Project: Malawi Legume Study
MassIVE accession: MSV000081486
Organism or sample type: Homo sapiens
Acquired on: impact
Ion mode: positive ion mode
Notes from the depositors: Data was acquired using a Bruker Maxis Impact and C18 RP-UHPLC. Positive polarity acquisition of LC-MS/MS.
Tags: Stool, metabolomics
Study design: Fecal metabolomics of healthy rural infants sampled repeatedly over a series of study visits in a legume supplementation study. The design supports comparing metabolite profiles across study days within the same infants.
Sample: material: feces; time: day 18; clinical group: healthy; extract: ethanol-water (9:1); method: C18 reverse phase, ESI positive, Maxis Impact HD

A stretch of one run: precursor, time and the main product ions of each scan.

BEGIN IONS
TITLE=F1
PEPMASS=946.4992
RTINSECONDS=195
946.4982 100
928.5018 9
888.5102 6
887.4896 12
886.4861 37
886.4072 5
869.4311 6
868.4696 11
858.4453 4
849.1999 4
848.5279 5
839.5307 4
839.4478 4
785.9161 5
752.6144 7
750.3918 5
748.0224 5
699.1058 5
666.4428 5
663.4058 5
654.6471 4
650.9769 5
627.9106 6
622.0291 12
546.7855 4
543.0213 6
536.9497 6
529.3738 5
519.9147 5
432.0989 5
260.0846 5
195.0924 4
193.1044 5
187.0410 6
145.0510 5
85.0261 5
END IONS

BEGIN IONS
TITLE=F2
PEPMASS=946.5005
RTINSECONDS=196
946.4987 100
940.6715 7
928.5268 7
928.4633 10
919.9615 7
887.4694 14
887.4100 6
886.4729 38
868.4641 18
855.3144 7
816.6335 8
779.0924 10
776.9651 7
768.3825 7
736.4163 8
717.9856 7
704.5423 8
668.9523 6
666.7572 8
644.8488 7
622.0233 13
575.0460 9
440.0652 7
434.9692 6
417.2601 7
403.0999 7
395.4752 8
394.3148 6
374.0741 6
317.1981 8
281.0742 8
255.2119 15
238.1566 9
175.1556 7
159.1178 8
146.0960 9
END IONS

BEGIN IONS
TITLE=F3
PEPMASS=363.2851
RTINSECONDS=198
363.2829 100
359.1289 18
345.2613 27
325.0548 15
323.9103 16
323.1153 14
321.2140 15
311.9662 16
294.0584 14
287.2166 20
287.0238 15
276.9078 16
274.1801 15
270.1842 19
263.1123 16
244.1257 24
244.0320 20
227.1409 26
225.0623 18
219.1220 15
214.8964 16
200.0660 16
189.1280 21
178.1242 15
177.1319 18
176.1087 16
175.0258 18
167.0363 13
152.1065 18
147.0847 25
146.0606 15
139.1011 26
132.1059 16
120.0869 13
105.0685 16
100.0757 20
END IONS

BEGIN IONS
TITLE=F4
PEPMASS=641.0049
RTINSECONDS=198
631.0191 33
625.3378 29
622.2737 33
621.9850 33
602.0315 100
535.1226 28
534.0190 30
525.3712 42
518.1519 42
489.1294 38
475.9922 34
474.4860 46
470.3447 28
455.6599 29
455.2568 39
448.0706 41
440.0921 34
437.1254 32
432.9746 28
430.1320 29
389.9910 30
372.0099 32
370.8430 33
337.2148 33
336.0735 33
321.6737 49
319.1334 29
313.9357 37
284.8513 32
267.0490 33
261.1370 46
260.8737 44
247.1315 35
237.1373 35
229.1444 42
177.0561 48
END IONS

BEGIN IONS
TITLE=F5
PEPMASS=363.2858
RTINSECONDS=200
363.2900 100
361.1727 14
347.1262 15
345.2494 53
344.2759 12
340.8629 12
336.9359 14
327.0617 20
320.8994 14
319.1362 15
292.2157 13
291.2053 29
290.1400 17
288.9820 18
287.2054 13
287.1432 15
273.1938 15
271.1418 18
271.0547 17
263.2165 17
246.1685 26
243.1492 22
233.0993 19
218.1479 12
216.1389 12
213.1699 13
207.2537 12
200.9544 11
193.1242 14
188.1463 18
179.1290 18
171.0911 15
157.1050 15
152.1078 19
129.1405 14
121.0671 15
END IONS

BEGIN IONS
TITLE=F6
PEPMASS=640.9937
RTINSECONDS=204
637.6663 44
602.0161 100
572.0977 41
544.9904 38
539.6276 41
536.3156 38
536.1054 34
522.4274 37
519.9473 36
503.5836 40
483.4434 60
471.0812 40
448.9412 52
442.2059 36
439.0343 37
437.7270 34
391.7468 49
384.9020 58
343.1209 38
336.1743 44
333.7856 44
313.9605 48
303.0681 34
302.0298 44
294.9333 32
272.1517 34
262.0813 36
258.8900 38
256.2186 38
246.0554 58
228.9181 32
217.0115 33
182.0035 41
166.0814 58
165.9378 33
119.0475 33
END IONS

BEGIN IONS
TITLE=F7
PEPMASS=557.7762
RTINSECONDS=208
557.7748 100
554.2946 2
552.5439 2
548.7719 2
529.7808 2
528.7725 14
528.2630 17
527.7656 63
527.6846 2
527.5925 2
526.7590 2
518.7688 5
513.7463 2
513.2489 3
499.7323 2
479.1393 4
475.3925 2
475.3594 2
474.3585 4
458.2083 4
457.7044 3
457.2036 8
445.1623 2
437.9114 2
434.9933 2
396.3499 2
378.1832 2
312.8463 2
163.0630 5
151.1554 2
149.1331 2
149.0949 3
146.0596 2
145.0481 2
112.0815 2
85.0303 3
END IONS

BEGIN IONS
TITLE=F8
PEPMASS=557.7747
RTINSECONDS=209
557.7747 100
555.6321 4
542.5670 3
537.2627 3
535.7643 3
528.7762 10
528.2640 38
527.7651 69
523.3336 3
519.2650 4
518.7805 3
513.2515 7
510.7195 3
508.1947 3
505.8759 3
499.7623 3
461.7542 3
457.7041 6
457.2101 23
449.5518 3
446.4363 3
419.8098 3
410.1416 2
389.1615 3
365.0966 3
237.0331 3
215.1256 4
187.1405 3
173.1313 3
161.1353 3
133.1059 3
115.0385 3
97.0303 3
86.0976 3
END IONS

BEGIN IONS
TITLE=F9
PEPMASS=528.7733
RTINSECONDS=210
528.7703 100
527.1846 3
488.9799 3
481.9538 3
472.8820 3
463.2572 3
457.7131 8
451.2958 3
426.0591 3
422.7149 3
419.8846 3
417.3597 3
411.9677 3
374.9474 3
358.8237 4
341.2947 3
330.2727 3
325.9327 3
325.1060 2
308.1209 2
295.0630 3
272.9941 4
271.1960 3
266.0190 3
256.2177 3
255.2077 4
245.1241 4
217.0651 3
215.0630 3
214.9388 3
171.1143 3
165.0306 2
156.0750 2
142.8776 3
96.0821 3
END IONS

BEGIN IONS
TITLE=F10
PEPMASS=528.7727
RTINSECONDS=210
528.7747 100
527.2718 2
520.2720 3
519.7708 3
511.2675 2
502.0675 2
499.2946 2
456.0503 2
451.1635 2
431.2670 2
416.3607 2
389.1029 2
388.9382 2
387.0334 2
357.0598 2
353.0931 2
342.2027 2
341.3288 2
329.0791 3
328.2476 2
319.0482 2
295.0993 2
294.0781 3
277.2137 2
255.2122 2
208.9873 2
206.0521 2
193.1068 2
184.1155 2
171.0736 2
161.1044 2
158.9265 2
147.1168 2
145.0453 2
133.0505 3
120.0788 2
END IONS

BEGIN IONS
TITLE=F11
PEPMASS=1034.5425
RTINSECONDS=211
1034.5543 100
1018.5352 7
1017.5629 6
1016.5521 9
964.1231 6
935.5577 6
881.8112 6
878.0412 6
872.2771 8
866.1980 8
861.7051 7
801.0635 7
782.2418 6
705.4689 11
647.8619 9
641.7043 7
635.1910 7
591.5200 10
579.3953 6
578.4346 8
574.7045 6
550.1289 6
496.1206 8
484.9549 6
436.2852 6
435.0695 7
417.0393 6
405.9244 7
394.9967 7
280.0539 7
266.1099 7
199.0526 7
187.1525 11
173.1162 6
124.1098 6
120.0659 8
END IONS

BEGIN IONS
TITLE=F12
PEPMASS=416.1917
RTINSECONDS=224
397.1848 8
385.4330 9
381.1296 8
378.9173 7
376.8726 7
372.0352 7
359.2081 7
355.1012 10
337.1811 8
334.6880 9
330.9481 8
310.9912 7
300.1499 10
292.1166 14
290.1024 100
288.9419 7
288.1413 7
275.9418 7
268.9643 10
263.1240 11
258.2269 8
246.1363 7
243.0160 7
233.1169 10
232.8495 10
230.0781 8
225.1148 9
220.1238 7
213.0729 10
195.0838 7
192.9623 10
190.0856 7
165.0090 8
124.0805 7
97.0994 9
85.0581 7
END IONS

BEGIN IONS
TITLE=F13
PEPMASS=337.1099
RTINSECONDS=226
337.1067 100
335.1461 4
331.2150 7
327.6798 4
326.6866 3
325.6511 4
325.0931 4
324.1374 10
312.9984 3
310.9271 3
309.8786 3
309.1243 3
292.8794 3
290.6789 3
273.0711 3
272.1214 3
243.0501 3
225.1238 3
224.9351 3
224.0360 6
219.1346 4
218.0709 3
211.0651 6
208.9717 5
201.0080 3
200.0760 11
155.0056 3
143.0446 3
143.0022 3
137.0258 4
135.0033 4
132.0145 3
125.0452 6
124.0817 5
113.0653 6
96.0796 5
END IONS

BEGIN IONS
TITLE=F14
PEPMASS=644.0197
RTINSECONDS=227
644.0118 100
641.5199 4
641.0076 15
631.7180 6
631.6133 5
622.8665 6
622.0190 5
602.0162 7
585.8583 7
570.6973 4
568.3809 4
556.6323 6
548.1384 4
533.2555 7
529.0180 6
515.6921 6
492.5095 5
480.5195 5
452.2232 4
426.7935 5
417.1618 5
413.9808 5
409.0397 5
393.9762 6
392.2534 5
377.0167 4
373.0780 5
364.1270 4
331.9969 4
301.1691 5
225.0931 7
223.1478 4
221.1480 5
221.1237 5
210.9196 4
170.0797 4
END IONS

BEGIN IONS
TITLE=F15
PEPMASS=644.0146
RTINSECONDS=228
644.0114 100
642.3773 2
641.9839 3
641.5137 5
641.3626 3
641.0092 10
640.2272 2
620.0246 2
602.9073 2
602.0285 4
597.7087 2
587.4661 3
586.9546 2
583.0116 3
579.0273 4
576.0047 2
551.9642 2
551.5636 4
531.2009 3
524.1507 2
502.2526 2
501.2315 3
499.5681 3
481.5847 2
443.0151 2
419.1050 2
314.9622 3
273.0036 2
265.1624 3
223.9980 2
191.1190 3
187.1330 2
180.9729 2
180.9013 3
175.1095 2
172.9900 2
END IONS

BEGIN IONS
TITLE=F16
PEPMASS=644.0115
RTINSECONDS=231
644.0116 100
642.0499 6
641.5248 5
641.3672 8
640.9981 14
623.0098 3
622.0359 4
615.5177 3
602.0365 7
573.2276 4
545.6895 3
540.0229 3
532.4738 3
522.2123 3
504.3836 3
475.9935 3
466.9563 3
444.0027 3
438.3339 3
421.9560 3
409.1990 3
392.0632 4
362.1955 3
310.9217 3
306.2030 3
286.0104 3
253.1045 3
238.0389 3
212.1393 3
204.1047 3
185.0170 3
170.0357 3
159.9171 3
157.1361 3
143.0373 3
120.9954 2
END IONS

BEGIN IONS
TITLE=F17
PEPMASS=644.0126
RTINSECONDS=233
644.0106 100
641.9995 4
641.6964 5
641.5091 8
641.3566 8
641.0001 18
619.2189 4
602.0347 6
601.9755 5
585.8781 5
581.3708 5
581.2158 5
572.0398 4
561.6490 4
551.0753 4
525.8314 5
515.0419 4
506.8348 4
459.3713 6
449.1963 5
429.1623 6
418.2615 4
366.1371 5
363.3926 6
363.1268 7
358.1435 4
352.0612 5
292.1155 5
275.1235 5
252.1313 4
251.0820 4
227.1960 4
188.9476 5
171.0029 5
147.0433 8
145.9948 4
END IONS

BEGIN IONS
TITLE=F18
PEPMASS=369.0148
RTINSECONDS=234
361.1530 38
360.1978 50
358.1975 56
358.0135 47
357.2910 42
356.2154 47
350.0014 47
348.7380 45
348.0239 64
344.1731 45
323.1016 44
314.9125 42
303.0628 41
298.9153 38
297.9791 41
296.9313 39
290.9330 39
277.1616 42
276.9993 58
265.9074 42
253.1951 45
246.9300 52
245.1387 42
210.0116 47
183.0639 39
182.9785 45
179.9787 41
120.9767 100
100.9950 45
END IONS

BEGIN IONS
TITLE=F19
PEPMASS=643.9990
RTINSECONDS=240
642.0242 64
641.5002 51
640.9966 100
639.1365 61
626.4459 70
619.9611 46
607.8778 42
603.0356 57
602.0259 91
601.2720 49
598.2441 40
597.9722 49
575.7726 51
566.3885 46
560.3647 39
557.5033 40
545.2526 49
544.2270 55
542.0025 43
517.2604 49
511.1853 39
451.1221 40
440.0720 40
431.1878 42
394.1559 48
326.1248 43
296.1066 37
280.9388 39
274.9306 37
273.1230 84
265.0967 42
261.1891 40
176.1471 43
162.0919 52
120.0800 43
100.0701 37
END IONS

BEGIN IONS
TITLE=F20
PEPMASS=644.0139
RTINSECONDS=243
644.0087 100
642.3267 13
640.9970 29
603.0057 8
602.0132 20
598.0663 12
597.9423 9
587.2366 10
582.0303 9
564.4642 11
563.9872 10
562.1143 11
549.1727 8
540.1805 8
510.2175 9
481.7687 9
471.2687 9
455.0385 10
435.0411 8
409.2400 10
404.1273 10
389.7186 11
355.2333 9
337.1062 8
303.0154 9
297.1259 13
246.9752 9
242.0734 10
221.1282 9
217.0793 15
208.0935 12
176.9371 8
167.1366 11
161.0534 8
138.0891 9
126.0538 9
END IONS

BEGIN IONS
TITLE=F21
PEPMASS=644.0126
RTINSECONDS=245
644.0097 100
642.3729 7
641.8774 8
641.0090 22
626.1812 6
623.1451 6
619.8887 6
612.9153 6
602.0175 9
599.0663 6
592.3284 6
577.0367 6
538.7532 7
532.9465 6
524.7850 9
490.3647 7
449.5302 6
443.0845 8
397.0888 6
371.2687 6
331.0053 6
308.1082 7
291.9508 6
285.0765 7
258.0019 6
176.9376 7
172.9577 6
165.0158 6
163.0841 6
151.0805 7
147.0492 8
132.1013 8
123.0565 6
115.0517 6
89.0246 7
86.0968 7
END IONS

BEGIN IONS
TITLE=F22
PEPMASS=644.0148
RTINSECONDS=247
644.0118 100
641.3343 19
641.2477 9
641.0096 25
631.7743 8
613.0182 8
602.0195 17
598.7083 6
572.9018 8
572.3419 6
570.2222 8
553.1406 8
543.5634 7
535.4556 9
529.0540 8
524.9666 8
524.9020 7
510.8199 6
479.9479 6
438.9601 8
360.6632 10
343.2293 8
286.1075 10
285.9508 7
284.0986 7
274.9940 7
262.0749 9
252.9001 12
225.0807 8
211.9920 6
196.0966 6
190.1689 7
189.1286 8
177.0568 8
120.0594 6
86.0929 8
END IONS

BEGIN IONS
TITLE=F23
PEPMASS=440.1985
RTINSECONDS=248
429.6847 8
426.8237 8
422.4381 8
418.9919 12
414.9854 8
414.9109 8
407.2133 8
405.3475 8
394.7469 12
380.8670 9
378.0094 8
369.1942 9
351.0832 12
325.9354 8
314.2138 8
313.9976 8
308.0687 25
293.0825 8
282.9645 8
276.0470 8
266.9503 10
264.0845 8
243.0248 9
233.0615 8
194.0804 9
187.0853 8
185.0566 10
181.0347 11
177.0566 100
167.0039 8
163.0400 13
151.0724 7
151.0520 9
149.0671 8
145.0275 14
142.0650 8
END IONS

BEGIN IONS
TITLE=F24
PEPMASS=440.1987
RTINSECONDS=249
423.1609 4
422.1628 3
417.0521 3
412.0119 3
401.3115 5
397.1847 3
396.4821 3
371.2235 4
365.2813 3
344.9604 3
342.1983 3
320.3563 3
309.0775 3
308.0688 6
304.9887 4
299.1324 4
293.0433 4
281.0827 4
270.9569 3
251.0882 3
205.1599 3
194.9069 3
187.1518 4
178.0585 9
177.0558 100
162.0342 3
151.0741 3
147.1089 4
146.0600 4
145.0275 13
143.0200 4
125.0829 4
124.0791 5
112.9999 4
107.0821 3
81.0561 4
END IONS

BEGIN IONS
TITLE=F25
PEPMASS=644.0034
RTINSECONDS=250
644.0095 100
640.9939 13
622.0082 4
602.0275 4
583.0203 5
567.1205 4
560.9851 5
541.1996 4
514.1029 4
478.1582 5
465.6626 4
464.9483 4
450.4602 4
441.8355 6
435.8485 4
422.9999 3
378.4314 5
371.9642 4
365.2338 3
342.9931 5
339.0930 4
338.9934 5
313.0950 3
293.0894 4
246.9885 4
228.9704 4
212.9194 4
202.0144 3
195.1203 3
186.9721 3
172.0474 3
163.0809 5
161.1303 4
147.0414 5
131.9724 4
99.9855 4
END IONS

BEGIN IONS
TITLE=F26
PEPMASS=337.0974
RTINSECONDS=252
335.2184 45
335.0918 60
334.9704 100
332.2264 40
321.1714 40
319.6748 53
319.1471 40
314.6674 38
303.2088 43
301.0025 47
300.9754 64
297.1379 55
292.1487 36
291.0100 38
288.0987 47
287.1541 68
282.9428 36
277.8786 43
240.1129 60
236.9464 45
222.9022 43
213.1321 38
212.9726 57
211.1131 36
201.9638 38
201.0192 53
199.1501 57
198.0028 49
194.9792 57
185.1338 60
158.9932 36
141.1010 36
135.0810 47
134.0941 47
129.0613 68
102.0656 64
END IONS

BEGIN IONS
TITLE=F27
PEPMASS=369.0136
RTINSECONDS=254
358.0074 100
356.9410 35
350.0031 37
346.3677 31
339.7352 43
339.0005 32
324.1450 36
324.0879 47
304.1625 38
270.7323 33
267.1763 32
266.9261 32
263.9941 33
261.1985 40
249.9366 37
247.9308 56
238.9813 40
235.9488 32
209.1032 36
208.9696 35
190.9160 35
189.1658 37
183.0421 33
181.0590 59
138.9933 41
135.0441 49
128.9943 49
76.9716 40
END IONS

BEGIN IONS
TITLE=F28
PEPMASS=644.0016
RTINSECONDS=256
644.0091 100
641.5125 12
640.9885 13
611.3976 8
608.2505 7
602.0431 9
578.4404 7
565.8727 9
562.9281 7
552.5557 7
544.7134 11
512.9344 7
497.1693 8
493.1895 6
488.7874 7
473.9307 8
451.9137 6
428.8226 9
426.9817 7
421.0209 7
400.9306 9
392.8285 12
391.9756 11
387.1192 6
356.7238 11
349.1221 7
326.1663 6
319.2520 12
313.1620 9
281.9732 9
247.9341 7
225.0166 7
178.9219 6
178.8921 7
154.9302 7
129.0656 8
END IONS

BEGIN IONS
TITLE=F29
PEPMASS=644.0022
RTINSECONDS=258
641.0063 92
621.9971 31
607.0817 36
602.0353 54
577.5690 30
576.0579 34
574.0037 39
570.2687 29
561.6802 34
559.6960 36
542.0036 100
521.9412 39
516.5522 40
513.5225 56
508.0968 39
503.3466 42
495.9771 33
483.7049 52
438.0314 52
357.0482 29
351.0075 40
304.1543 29
301.1492 34
293.1511 30
280.8959 30
267.0178 40
257.1268 31
250.9323 29
244.9225 35
229.9115 34
219.0113 41
214.9919 33
214.8770 31
204.9279 33
193.1225 33
173.1374 36
END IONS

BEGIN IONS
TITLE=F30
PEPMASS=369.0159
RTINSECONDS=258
369.0171 57
354.9920 62
353.0697 46
351.0154 54
350.1084 50
348.9998 86
348.6791 54
348.0186 48
346.1946 62
341.1813 100
338.9935 77
335.9974 48
329.8894 70
323.9055 57
323.1213 50
319.0363 71
312.1058 46
311.9493 68
310.1507 46
307.9905 75
298.9933 46
278.9630 73
271.9329 68
245.9352 64
243.9356 73
241.9535 45
238.0797 46
232.9153 79
207.9253 55
191.0708 59
157.0255 54
146.0050 86
124.0749 50
120.9759 54
END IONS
